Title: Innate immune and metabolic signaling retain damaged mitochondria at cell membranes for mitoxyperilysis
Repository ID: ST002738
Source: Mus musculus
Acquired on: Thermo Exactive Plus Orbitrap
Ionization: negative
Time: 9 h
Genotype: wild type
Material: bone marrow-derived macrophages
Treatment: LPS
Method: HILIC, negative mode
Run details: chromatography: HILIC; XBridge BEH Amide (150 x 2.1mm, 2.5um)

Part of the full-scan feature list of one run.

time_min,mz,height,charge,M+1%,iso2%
11.20,222.077,5.5e4,-,-,-
11.20,206.049,5.4e4,-,-,-
11.20,395.257,4.3e4,-,-,-
11.20,674.487,3.8e4,-,-,-
11.24,220.065,5.4e5,-,-,-
11.24,762.533,2.4e5,-,-,-
11.24,450.299,1.7e5,-,-,-
11.24,568.269,1.7e5,-,-,-
11.24,582.378,1.6e5,-,-,-
11.24,251.078,1.6e5,-,-,-
11.24,465.181,1.0e5,-,-,-
11.24,177.023,6.8e4,-,-,-
11.24,554.303,6.3e4,-,-,-
11.24,261.055,6.2e4,-,-,-
11.24,222.991,5.6e4,-,-,-
11.24,678.402,3.9e4,-,-,-
11.24,74.940,3.7e4,-,-,-
11.28,556.318,5.5e5,1,25,-
11.28,438.299,2.0e5,-,-,-
11.28,450.263,2.0e5,1,26,-
11.28,500.278,1.6e5,-,-,-
11.28,625.338,1.3e5,-,-,-
11.28,570.285,5.1e4,-,-,-
11.28,546.283,5.0e4,-,-,-
11.33,621.306,1.0e6,1,31,4
11.33,522.283,6.8e5,1,26,-
11.33,281.089,3.7e5,1,12,-
11.33,623.322,2.3e5,-,-,-
11.33,643.290,2.0e5,-,-,-
11.33,645.306,1.7e5,-,-,-
11.33,119.947,5.4e4,-,-,-
11.33,314.103,4.5e4,-,-,-
11.33,544.267,4.5e4,-,-,-
11.33,252.941,4.4e4,-,-,-
11.37,448.307,5.7e5,1,26,-
11.37,424.247,1.2e5,-,-,-
11.37,257.043,9.1e4,-,-,-
11.37,484.283,6.2e4,-,-,-
11.37,275.981,4.9e4,-,-,-
11.41,241.119,7.3e5,1,10,-
11.41,238.075,4.2e5,-,-,-
11.41,554.347,3.6e5,-,-,-
11.41,142.051,2.1e5,-,-,-
11.41,528.286,1.9e5,-,-,-
11.41,148.044,1.7e5,-,-,-
11.41,334.252,1.2e5,-,-,-
11.41,234.063,1.2e5,-,-,-
11.41,194.906,9.5e4,-,-,-
11.41,520.267,7.1e4,-,-,-
11.41,208.061,6.9e4,-,-,-
11.41,286.071,5.9e4,-,-,-
11.41,445.213,4.6e4,-,-,-
11.41,336.249,4.4e4,-,-,-
11.45,516.322,1.8e5,-,-,-
11.45,433.106,7.1e4,-,-,-
11.45,649.300,5.4e4,-,-,-
11.49,392.183,3.3e5,1,20,-
11.49,479.297,2.7e5,-,-,-
11.49,595.289,2.6e5,1,29,-
11.49,494.252,1.4e5,1,21,-
11.49,466.294,1.1e5,-,-,-
11.49,428.159,7.5e4,-,-,-
11.53,502.270,2.4e5,-,-,-
11.53,200.039,9.6e4,-,-,-
11.53,312.908,8.5e4,-,-,-
11.53,278.975,8.0e4,-,-,-
11.53,258.921,5.9e4,-,-,-
11.53,238.049,5.5e4,-,-,-
11.53,332.916,4.6e4,-,-,-
11.57,198.954,1.6e5,-,-,-
11.57,625.337,1.3e5,1,45,-
11.57,330.919,1.0e5,-,-,-
11.57,510.283,9.0e4,-,-,-
11.57,276.931,4.5e4,-,-,-
11.57,245.103,4.4e4,-,-,-
11.61,135.050,1.2e5,-,-,-
11.61,438.299,6.8e4,-,-,-
11.61,153.869,5.7e4,-,-,-
11.61,96.960,5.4e4,-,-,-
11.61,215.092,5.4e4,-,-,-
11.61,137.987,4.4e4,-,-,-
11.65,415.150,7.0e5,1,18,31
11.65,208.935,2.4e5,-,-,-
11.65,265.057,2.3e5,1,11,-
11.65,170.024,2.2e5,-,-,-
11.65,569.273,1.7e5,-,-,-
11.65,351.102,1.7e5,-,-,-
11.65,611.321,9.9e4,-,-,-
11.65,336.267,9.0e4,-,-,-
11.65,210.932,8.9e4,-,-,-
11.65,317.066,7.7e4,-,-,-
11.65,510.319,6.6e4,-,-,-
11.65,250.981,6.4e4,-,-,-
11.65,146.046,5.5e4,-,-,-
11.65,155.866,4.2e4,-,-,-
11.65,300.968,4.1e4,-,-,-
11.65,216.944,4.0e4,-,-,-
11.65,232.925,3.8e4,-,-,-
11.69,277.156,9.6e5,-,-,-
11.69,496.267,4.2e5,1,21,-
11.69,262.113,2.0e5,-,-,-
11.69,264.110,1.2e5,-,-,-
11.69,439.194,4.3e4,-,-,-
11.69,112.040,4.1e4,-,-,-
11.73,313.132,1.2e5,1,17,30
11.73,199.170,5.6e4,-,-,-
11.73,333.059,5.3e4,-,-,-
11.73,286.912,4.5e4,-,-,-
11.73,197.958,4.4e4,-,-,-
11.73,135.014,4.2e4,-,-,-
11.73,117.006,4.0e4,-,-,-
11.77,585.341,9.1e5,1,31,-
11.77,585.305,3.5e5,1,27,-
11.77,261.091,3.2e5,-,-,-
11.77,176.039,2.1e5,-,-,-
11.77,259.039,1.0e5,-,-,-
11.77,172.021,7.9e4,-,-,-
11.77,409.236,6.9e4,-,-,-
11.77,62.875,6.8e4,-,-,-
11.77,77.844,5.4e4,-,-,-
11.77,701.515,5.4e4,-,-,-
11.77,122.025,5.0e4,-,-,-
11.77,213.150,4.7e4,-,-,-
11.77,110.899,4.6e4,-,-,-
11.77,229.108,4.4e4,-,-,-
11.77,268.801,4.1e4,-,-,-
11.81,311.140,3.6e5,1,24,-
11.81,306.058,3.0e5,1,7,-
11.81,383.012,1.9e5,-,-,-
11.81,167.837,1.7e5,-,-,-
11.81,185.112,1.4e5,-,-,-
11.81,495.117,1.3e5,-,-,-
11.81,137.035,1.2e5,-,-,-
11.81,376.134,8.1e4,-,-,-
11.81,303.083,7.5e4,-,-,-
11.81,226.552,6.4e4,-,-,-
11.81,382.016,5.7e4,-,-,-
11.81,171.832,5.4e4,-,-,-
11.81,185.155,4.6e4,-,-,-
11.81,182.046,4.6e4,-,-,-
11.81,65.031,4.4e4,-,-,-
11.81,71.052,4.2e4,-,-,-
11.81,347.117,4.1e4,-,-,-
11.81,134.989,4.0e4,-,-,-
11.85,583.325,7.5e5,1,27,-
11.85,169.834,1.5e5,-,-,-
11.85,385.009,8.3e4,-,-,-
11.85,330.167,6.9e4,-,-,-
11.85,314.172,5.1e4,-,-,-
11.85,201.060,5.0e4,-,-,-
11.85,172.958,4.3e4,-,-,-
11.85,265.032,4.0e4,-,-,-
11.85,252.945,3.8e4,-,-,-
11.89,114.056,3.2e5,-,-,-
11.89,135.015,6.8e4,-,-,-
11.89,117.006,5.6e4,-,-,-
11.89,117.033,4.8e4,-,-,-
11.89,127.040,4.6e4,-,-,-
11.89,583.289,4.2e4,-,-,-
11.93,136.028,8.4e5,-,-,-
11.93,110.025,1.8e5,-,-,-
11.93,424.154,1.4e5,-,-,-
11.93,158.046,1.3e5,-,-,-
11.93,140.035,9.0e4,-,-,-
11.93,215.051,8.0e4,-,-,-
11.93,172.005,7.0e4,-,-,-
11.93,167.035,5.1e4,-,-,-
11.93,469.141,4.3e4,-,-,-
11.97,144.067,4.0e5,-,-,-
11.97,92.025,1.6e5,-,-,-
11.97,181.000,1.2e5,-,-,-
11.97,250.948,9.8e4,-,-,-
11.97,187.061,6.9e4,-,-,-
11.97,279.162,6.1e4,-,-,-
12.01,557.310,4.5e5,1,28,-
12.01,282.033,2.4e5,-,-,-
12.01,152.035,2.3e5,-,-,-
12.01,152.884,2.0e5,-,-,-
12.01,158.847,2.0e5,-,-,-
12.01,150.887,2.0e5,-,-,-
12.01,244.059,1.6e5,-,-,-
12.01,91.633,1.4e5,-,-,-
12.01,288.922,1.3e5,-,-,-
12.01,340.083,1.2e5,-,-,-
12.01,128.072,1.1e5,-,-,-
12.01,286.925,1.0e5,-,-,-
12.01,518.144,9.3e4,-,-,-
12.01,153.030,9.0e4,-,-,-
12.01,143.071,8.8e4,-,-,-
12.01,302.203,8.0e4,-,-,-
12.01,154.881,5.9e4,-,-,-
12.05,280.036,9.5e5,-,-,-
12.05,200.056,8.3e5,-,-,-
12.05,341.079,4.8e5,-,-,-
12.05,72.554,2.9e5,-,-,-
12.05,339.050,2.6e5,-,-,-
12.05,282.046,1.4e5,-,-,-
12.05,302.122,1.4e5,-,-,-
12.05,180.034,1.2e5,-,-,-
12.05,302.009,1.1e5,-,-,-
12.05,267.087,9.1e4,-,-,-
12.05,373.101,9.0e4,-,-,-
12.05,257.078,8.9e4,-,-,-
12.05,130.033,8.7e4,-,-,-
12.05,154.051,8.6e4,-,-,-
12.05,72.321,7.8e4,-,-,-
12.05,217.108,7.6e4,-,-,-
12.05,72.818,7.1e4,-,-,-
12.05,112.040,3.9e4,-,-,-
12.09,252.087,6.2e5,-,-,-
12.09,401.134,2.2e5,-,-,-
12.09,222.968,9.5e4,-,-,-
12.09,222.077,9.5e4,-,-,-
12.09,165.837,9.1e4,-,-,-
12.09,259.130,7.9e4,-,-,-
12.13,145.051,1.7e5,-,-,-
12.13,176.002,1.3e5,-,-,-
12.13,390.170,8.3e4,-,-,-
12.17,415.150,3.8e5,-,-,-
12.17,278.159,1.9e5,-,-,-
12.17,194.046,1.8e5,-,-,-
12.17,199.038,1.1e5,-,-,-
12.17,108.902,8.3e4,-,-,-
12.17,241.030,7.8e4,-,-,-
12.17,245.078,6.7e4,-,-,-
12.17,128.035,6.1e4,-,-,-
12.17,485.068,5.9e4,-,-,-
12.20,324.085,5.2e5,-,-,-
12.20,398.077,2.7e5,-,-,-
12.20,174.023,2.3e5,-,-,-
12.20,362.077,2.3e5,-,-,-
12.20,326.083,2.2e5,-,-,-
12.20,86.033,1.9e5,-,-,-
12.20,417.147,1.7e5,-,-,-
12.20,301.927,1.4e5,-,-,-
12.20,205.017,1.4e5,-,-,-
12.20,91.633,1.4e5,-,-,-
12.24,363.110,7.1e5,-,-,-
12.24,204.070,6.2e5,1,7,-
12.24,470.098,6.1e5,-,-,-
12.24,222.012,5.0e5,1,26,-
12.24,356.121,4.9e5,-,-,-
12.24,234.080,4.7e5,1,7,32
12.24,112.052,4.1e5,-,-,-
12.24,148.991,3.1e5,-,-,-
12.24,263.059,2.5e5,-,-,-
12.24,168.067,2.4e5,-,-,-
12.24,166.984,2.4e5,-,-,-
12.24,329.085,2.2e5,-,-,-
12.24,426.018,2.2e5,-,-,-
12.24,135.044,2.1e5,-,-,-
12.24,541.171,1.8e5,-,-,-
12.24,240.046,1.8e5,-,-,-
12.24,185.022,1.8e5,-,-,-
12.24,299.989,1.6e5,-,-,-
12.24,115.021,1.5e5,-,-,-
12.24,125.899,1.3e5,-,-,-
12.24,225.279,1.1e5,-,-,-
12.24,341.037,1.1e5,-,-,-
12.24,243.968,1.0e5,-,-,-
12.24,191.038,1.0e5,-,-,-
12.24,327.108,9.4e4,-,-,-
12.24,294.032,9.3e4,-,-,-
12.24,811.535,8.9e4,-,-,-
12.24,270.057,8.7e4,-,-,-
12.24,406.040,8.5e4,-,-,-
12.24,171.066,8.5e4,-,-,-
12.24,229.144,4.4e4,-,-,-
12.24,75.643,4.2e4,-,-,-
12.24,242.043,4.2e4,-,-,-
12.24,203.050,4.1e4,-,-,-
12.24,175.001,4.1e4,-,-,-
12.24,202.960,4.0e4,-,-,-
12.24,229.119,3.7e4,-,-,-
12.28,134.866,6.4e5,-,-,-
12.28,261.091,5.2e5,-,-,-
12.28,568.268,2.7e5,-,-,-
12.28,161.046,2.3e5,-,-,-
12.28,371.105,1.6e5,-,-,-
12.28,148.028,1.4e5,-,-,-
12.28,152.884,1.1e5,-,-,-
12.28,297.084,1.1e5,-,-,-
12.28,135.895,9.9e4,-,-,-
12.28,211.061,9.2e4,-,-,-
12.28,268.801,7.5e4,-,-,-
12.28,422.710,5.0e4,-,-,-
12.28,469.141,3.7e4,-,-,-
12.32,71.013,2.2e5,-,-,-
12.32,162.023,1.8e5,-,-,-
12.32,89.033,1.5e5,-,-,-
12.32,87.972,1.4e5,-,-,-
12.32,89.002,1.1e5,-,-,-
12.32,147.066,1.1e5,-,-,-
12.32,251.005,9.9e4,-,-,-
12.32,89.046,9.5e4,-,-,-
12.32,96.970,6.7e4,-,-,-
12.32,128.999,6.7e4,-,-,-
12.32,146.046,6.3e4,-,-,-
12.32,546.283,6.2e4,-,-,-
12.32,210.931,5.6e4,-,-,-
12.32,192.998,5.5e4,-,-,-
12.32,883.537,5.4e4,-,-,-
12.32,89.006,4.8e4,-,-,-
12.32,110.976,3.7e4,-,-,-
12.36,522.283,7.0e5,1,26,-
12.36,251.078,3.8e5,-,-,-
12.36,219.068,3.7e5,-,-,-
12.36,225.024,1.6e5,-,-,-
12.36,193.100,1.4e5,-,-,-
12.36,218.072,1.0e5,-,-,-
12.36,208.061,9.5e4,-,-,-
12.36,89.034,9.0e4,-,-,-
12.36,217.034,8.1e4,-,-,-
12.36,287.055,7.6e4,-,-,-
12.36,125.001,5.9e4,-,-,-
12.36,238.049,5.9e4,-,-,-
12.36,260.044,5.6e4,-,-,-
12.36,544.267,5.1e4,-,-,-
12.36,91.031,4.7e4,-,-,-
12.36,145.062,4.0e4,-,-,-
12.40,87.009,6.6e5,-,-,-
12.40,96.960,4.0e4,-,-,-
12.44,89.015,1.4e5,-,-,-
12.44,449.204,1.2e5,-,-,-
12.44,89.002,1.1e5,-,-,-
12.44,89.036,5.1e4,-,-,-
12.44,89.007,4.5e4,-,-,-
12.44,284.096,3.8e4,-,-,-
12.48,258.055,2.6e5,-,-,-
12.48,623.322,1.6e5,-,-,-
12.48,89.033,1.3e5,-,-,-
12.48,520.267,7.6e4,-,-,-
12.48,224.067,7.4e4,-,-,-
12.48,513.154,7.2e4,-,-,-
12.48,89.008,5.1e4,-,-,-
12.48,215.104,4.9e4,-,-,-
12.48,89.041,4.9e4,-,-,-
12.48,762.521,4.9e4,-,-,-
12.48,89.001,4.7e4,-,-,-
12.48,283.012,4.7e4,-,-,-
12.48,159.024,4.5e4,-,-,-
12.48,181.072,4.2e4,-,-,-
12.48,647.466,4.1e4,-,-,-
12.52,621.306,6.4e5,1,38,-
12.52,643.290,1.6e5,1,60,-
12.52,137.036,1.5e5,-,-,-
12.52,229.134,1.4e5,-,-,-
12.52,198.019,7.4e4,-,-,-
12.52,305.054,5.9e4,-,-,-
12.52,235.045,5.5e4,-,-,-
12.52,309.108,4.9e4,-,-,-
12.52,510.320,4.4e4,-,-,-
12.52,121.051,4.0e4,-,-,-
12.56,89.046,1.3e5,-,-,-
12.56,157.027,1.2e5,-,-,-
12.56,190.054,9.3e4,-,-,-
12.56,89.014,9.1e4,-,-,-
12.56,510.284,6.4e4,-,-,-
12.56,119.036,6.3e4,-,-,-
12.56,184.061,6.3e4,-,-,-
12.56,129.893,4.9e4,-,-,-
12.56,164.058,4.5e4,-,-,-
12.56,784.516,4.5e4,-,-,-
12.56,89.035,4.3e4,-,-,-
12.56,163.039,4.0e4,-,-,-
12.56,89.040,3.8e4,-,-,-
12.60,252.087,6.8e5,1,11,-
12.60,152.023,3.9e5,-,-,-
12.60,494.252,1.7e5,1,37,-
12.60,89.016,1.3e5,-,-,-
12.60,89.002,1.2e5,-,-,-
12.60,187.003,9.2e4,-,-,-
12.60,108.020,6.2e4,-,-,-
12.60,89.037,5.6e4,-,-,-
12.60,89.012,5.2e4,-,-,-
12.64,194.046,1.3e5,-,-,-
12.64,219.101,1.2e5,-,-,-
12.64,625.337,9.4e4,1,35,-
12.64,133.051,5.1e4,-,-,-
12.64,89.041,4.3e4,-,-,-
12.68,146.082,4.5e5,-,-,-
12.68,496.268,2.9e5,1,28,-
12.68,88.040,2.2e5,-,-,-
12.68,279.102,1.2e5,-,-,-
12.68,316.121,9.0e4,-,-,-
12.68,682.651,6.6e4,-,-,-
12.72,193.013,7.3e5,1,6,37
12.72,401.134,2.6e5,1,15,36
12.72,164.838,2.0e5,-,-,-
12.72,595.289,1.8e5,1,39,-
12.72,274.112,4.0e4,-,-,-
12.76,114.031,8.0e5,-,-,-
12.76,97.004,5.3e5,-,-,-
12.76,158.034,2.2e5,-,-,-
12.76,192.034,2.1e5,-,-,-
12.76,201.053,1.4e5,-,-,-
12.76,296.100,1.3e5,-,-,-
12.76,140.010,1.2e5,-,-,-
12.76,87.045,8.9e4,-,-,-
12.76,425.138,5.9e4,-,-,-
